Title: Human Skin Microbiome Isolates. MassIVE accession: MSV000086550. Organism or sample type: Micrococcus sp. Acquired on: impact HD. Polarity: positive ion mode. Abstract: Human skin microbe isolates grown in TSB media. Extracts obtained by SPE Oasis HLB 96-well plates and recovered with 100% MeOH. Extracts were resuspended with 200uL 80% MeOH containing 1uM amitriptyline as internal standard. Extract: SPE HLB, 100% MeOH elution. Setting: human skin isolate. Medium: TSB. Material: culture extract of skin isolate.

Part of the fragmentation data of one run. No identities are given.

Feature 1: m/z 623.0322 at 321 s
125.9661/4 289.9315/7 290.9143/5 331.9447/10 351.9506/9 353.9469/5 373.9586/4 393.9644/20 395.9598/5 413.9692/14 415.9678/13 455.9827/15 457.9780/5 475.9909/21 477.9856/38 540.0040/90 541.0101/9 558.0159/29 623.0319/100

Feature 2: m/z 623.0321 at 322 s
269.9242/4 287.9352/5 289.9315/8 311.9373/4 329.9473/5 331.9434/12 351.9507/10 353.9465/4 373.9568/5 393.9634/24 395.9608/5 413.9711/16 415.9655/13 455.9824/19 457.9787/7 475.9901/24 477.9852/41 478.9848/5 540.0041/100 541.0070/9 558.0153/34 623.0320/99

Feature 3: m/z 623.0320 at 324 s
269.9243/5 289.9299/7 291.9257/4 331.9435/13 333.9399/4 351.9504/8 373.9561/4 393.9633/24 411.9756/4 413.9713/14 415.9661/13 455.9825/22 457.9805/6 475.9898/22 477.9853/42 540.0037/100 541.0054/10 558.0146/31 623.0311/98

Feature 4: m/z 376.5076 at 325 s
130.9776/15 138.9983/5 148.0641/10 148.9864/7 149.0724/26 150.0750/5 167.0017/7 179.0316/8 195.0639/17 211.0601/11 223.0321/10 250.1538/6 251.1625/6 300.1028/5 330.1432/5 337.6519/7 342.1526/9 343.1592/8 344.1542/18 344.6523/6 345.1531/5 346.1552/9 349.6667/48 350.1689/12 350.6649/9 354.1573/5 357.1843/8 358.1704/100 358.6708/40 359.1696/16 359.6679/7 365.6799/56 366.1858/23 366.6830/10 374.1814/82 374.6845/54

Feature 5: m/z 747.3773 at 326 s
195.0664/2 196.0696/1 211.0611/2 212.0627/1 285.1351/1 315.0929/1 339.1905/1 353.1467/1 354.1521/1 371.1569/1 372.1702/1 462.2127/1 479.2277/1 489.2753/1 517.2739/1 518.2826/3 519.2892/1 520.2977/1 534.2795/1 536.2858/1 537.2952/2 538.3030/1 568.2823/2 569.2911/1 583.2503/1 584.2567/1 674.3151/1 691.3204/2 692.3136/1 730.3774/2 731.3769/1 732.3832/1 747.3774/100

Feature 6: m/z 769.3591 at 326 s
129.0747/2 244.1147/2 543.2542/3 556.2592/8 557.2712/3 558.2734/15 559.2656/3 560.2822/3 574.2716/7 575.3007/2 590.2697/5 751.3486/11 752.3546/23 753.3624/15 754.3662/6 766.4172/3 769.3591/100

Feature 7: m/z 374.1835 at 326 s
130.9743/6 148.0659/6 148.9887/5 149.0725/11 157.0791/4 179.0328/6 180.0420/4 195.0625/9 197.0467/3 283.2539/9 284.2527/4 292.1170/4 330.1392/12 335.6513/5 337.6557/4 338.1467/6 342.1551/8 342.6537/8 344.1527/11 344.6555/9 346.1526/19 349.6646/16 350.1721/7 350.6732/3 351.6635/3 357.1764/3 357.6812/10 358.1706/83 358.6730/30 359.1711/19 359.6735/5 360.1704/4 365.6785/38 366.1832/27 366.6739/4 374.1838/100

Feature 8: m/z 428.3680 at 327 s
309.2667/100 310.2712/25 324.3166/4 428.3657/13

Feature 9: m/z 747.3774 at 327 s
194.9836/1 195.0644/2 211.0633/3 283.1242/1 285.1356/1 315.0938/1 340.1943/1 353.1485/1 354.1512/1 371.1578/1 372.1676/1 480.2163/1 489.2752/2 517.2762/2 518.2828/3 520.2938/1 521.2977/1 534.2828/2 535.2787/1 536.2932/1 537.3002/3 538.3102/1 552.2787/1 566.2502/1 567.2570/1 568.2813/4 569.2898/1 583.2575/1 584.2616/1 673.3011/1 691.3171/2 692.3187/1 730.3787/3 731.3892/1 732.3848/1 747.3766/100

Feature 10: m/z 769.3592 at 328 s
437.1911/5 455.1967/6 533.3512/5 556.2601/12 558.2755/15 559.2762/6 574.2694/7 575.2762/5 751.3429/16 752.3577/23 753.3578/13 754.3571/5 765.4075/7 769.3584/100

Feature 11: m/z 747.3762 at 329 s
195.0688/4 211.0647/4 311.2872/4 518.2826/4 691.3297/3 730.3660/3 747.3773/100

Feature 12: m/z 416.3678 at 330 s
283.2507/11 284.2548/4 297.2682/100 298.2697/28 358.1888/3 416.3692/6

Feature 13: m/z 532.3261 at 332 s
86.0272/3 102.0629/7 311.2841/100 312.2874/23 313.2859/4 408.3365/8 421.2245/9 422.2232/4 529.3476/13 530.3486/4 532.3269/20

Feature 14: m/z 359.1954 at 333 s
105.0397/6 119.0598/5 120.0661/3 131.0600/3 133.0766/13 138.9968/78 140.0021/7 140.9937/4 146.0507/3 147.0586/4 153.0143/43 155.0104/5 161.0740/26 162.0819/38 167.0287/6 167.0687/7 177.0514/4 179.0327/8 180.0417/7 181.0439/3 193.0502/18 195.0650/100 196.0681/13 197.0619/3 247.0668/4 343.1619/9 359.1944/3

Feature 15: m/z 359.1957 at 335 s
105.0412/5 110.9986/5 119.0588/4 133.0766/11 138.9971/56 139.0320/3 140.0000/10 147.0553/8 153.0137/43 153.0525/6 161.0739/11 162.0807/33 163.0907/3 167.0316/4 167.0696/4 179.0312/4 180.0380/7 193.0484/8 195.0650/100 196.0703/11 343.1667/7

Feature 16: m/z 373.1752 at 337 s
105.0411/3 119.0581/3 133.0758/12 134.0845/3 138.9969/38 139.0334/3 140.0031/4 147.0569/5 149.0723/13 150.0797/5 153.0142/32 153.0500/4 160.0656/4 161.0739/19 162.0817/23 163.0851/4 167.0317/7 167.0674/6 177.0708/11 178.0776/14 179.0861/14 180.0406/7 181.0480/7 191.0328/4 191.0866/5 193.0489/11 195.0652/100 196.0689/14 197.0616/5 209.0450/8 259.0636/4 331.1266/3 373.1748/33

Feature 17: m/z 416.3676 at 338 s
88.0448/5 114.0653/9 132.0771/90 133.0804/8 150.0889/8 283.2523/5 311.2838/100 312.2874/22 313.2899/4 416.3686/30

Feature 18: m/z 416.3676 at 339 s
88.0455/4 114.0639/7 132.0770/74 133.0814/5 150.0891/4 311.2843/100 312.2859/26 416.3663/22

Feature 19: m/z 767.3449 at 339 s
395.1583/100 396.1609/26 397.1601/7 398.2381/15 399.2406/4 413.1692/3

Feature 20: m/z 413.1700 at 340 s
88.0459/5 114.0644/9 119.0587/3 132.0766/81 150.0943/5 311.2841/100 312.2859/19

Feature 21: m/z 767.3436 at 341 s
395.1584/100 396.1622/26 397.1579/7 398.2379/63 399.2433/14 413.1690/4

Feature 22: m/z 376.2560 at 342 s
86.0291/13 91.0238/3 117.0430/26 119.0594/59 120.0619/4 131.0608/14 132.0639/3 143.0615/4 145.0777/100 146.0825/12 157.0786/6 159.0949/49 160.0993/7 171.0976/4 185.1120/8 249.1471/5 376.2572/8

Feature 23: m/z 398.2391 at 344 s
283.2529/2 396.2236/3 398.2379/100

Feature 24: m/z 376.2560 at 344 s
86.0290/13 117.0426/20 119.0593/55 120.0635/6 131.0614/17 143.0618/5 145.0776/100 146.0818/8 159.0958/51 160.0986/5 171.0966/3 185.1138/6 249.1521/3 358.1884/5 376.2558/5

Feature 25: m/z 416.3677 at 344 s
88.0465/8 114.0644/8 119.0588/5 132.0770/98 133.0808/7 150.0900/8 311.2836/100 312.2864/19 313.2837/4 323.1875/3 416.3665/28

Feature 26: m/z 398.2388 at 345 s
396.1636/3 398.2386/100

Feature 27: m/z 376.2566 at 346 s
86.0292/19 91.0233/7 98.0301/6 117.0433/25 118.0463/4 119.0592/100 120.0632/10 130.9769/9 131.0618/5 133.0757/14 145.0776/69 146.0825/16 148.9891/7 159.0959/52 160.0978/9 187.1302/4 204.1537/4 230.0233/8 230.1363/6 245.0475/13 249.1449/5 289.1808/6 301.1072/6 342.1582/5 374.2900/7 376.2568/10

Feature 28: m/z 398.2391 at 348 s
311.2808/22 396.2176/6 398.2381/100

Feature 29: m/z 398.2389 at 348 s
110.0403/7 119.0590/5 159.0950/5 311.2836/36 396.1608/11 398.2375/100

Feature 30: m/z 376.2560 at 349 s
86.0283/11 105.0443/3 116.0385/3 117.0426/21 119.0590/55 120.0619/8 130.0534/4 130.9754/3 131.0608/14 133.0773/10 145.0776/100 146.0386/4 146.0817/9 148.9858/3 153.0159/3 159.0958/33 187.1285/15 190.1056/4 195.0657/11 202.1068/4 204.1544/17 211.0624/3 245.0483/15 246.0527/5 299.1075/4 301.1141/11 302.1216/3 327.1360/4 358.1883/6 374.2947/5 376.2515/4

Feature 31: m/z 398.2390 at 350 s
91.0256/5 311.2839/44 312.2893/9 396.1508/5 398.2391/100

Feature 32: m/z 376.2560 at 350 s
86.0280/8 91.0239/6 105.0414/7 117.0423/30 119.0590/100 131.0594/7 133.0758/11 134.0769/5 145.0778/86 146.0804/14 157.0779/9 159.0949/66 160.0970/15 173.0731/7 183.1380/5 187.1283/24 204.1576/32 211.0580/6 245.0489/13 301.1109/6 358.1830/6 374.2958/14 376.2555/7

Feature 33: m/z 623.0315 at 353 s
125.9652/4 269.9234/4 287.9351/4 289.9308/6 290.9168/4 329.9501/4 331.9441/13 333.9399/5 351.9515/10 353.9483/4 373.9561/4 393.9637/24 395.9599/4 413.9697/14 415.9656/11 455.9832/21 457.9780/5 475.9906/23 477.9851/37 478.9832/5 540.0042/100 541.0051/11 558.0165/29 623.0315/93

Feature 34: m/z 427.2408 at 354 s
109.0741/5 140.0438/8 146.0940/5 147.0897/4 167.0811/6 188.9957/5 301.1261/7 311.2817/100 312.2831/11 315.1056/5 427.2372/26

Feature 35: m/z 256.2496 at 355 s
71.0535/2 74.0272/2 83.0537/1 88.0456/17 100.0466/1 102.0628/6 108.0585/2 116.0811/3 130.0980/3 144.1153/2 158.1314/4 186.1645/1 229.0462/1 256.2489/100

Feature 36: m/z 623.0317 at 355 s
287.9343/4 289.9315/5 290.9149/4 311.9367/4 331.9445/10 351.9512/8 393.9647/19 413.9716/12 415.9658/11 455.9823/18 457.9789/5 475.9886/17 477.9840/35 478.9836/4 540.0035/91 541.0056/9 558.0148/31 623.0320/100

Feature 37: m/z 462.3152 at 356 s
149.1108/1 223.0452/1 299.0483/1 333.1611/1 350.1845/12 351.1859/3 352.2015/3 462.3149/100

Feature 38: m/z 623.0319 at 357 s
269.9249/4 287.9344/5 289.9313/6 290.9161/5 331.9439/12 351.9512/7 353.9457/5 373.9577/5 393.9639/19 413.9723/15 415.9666/14 455.9833/19 457.9789/6 475.9900/20 477.9845/38 540.0040/95 541.0051/9 558.0148/32 623.0311/100

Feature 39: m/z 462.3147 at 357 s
83.0532/1 225.0229/1 299.0506/1 333.1609/1 350.1837/10 351.1892/4 352.1976/2 459.3496/1 462.3147/100

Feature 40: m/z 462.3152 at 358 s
239.0553/1 333.1581/1 350.1856/11 351.1889/3 352.1984/1 459.3465/1 462.3151/100
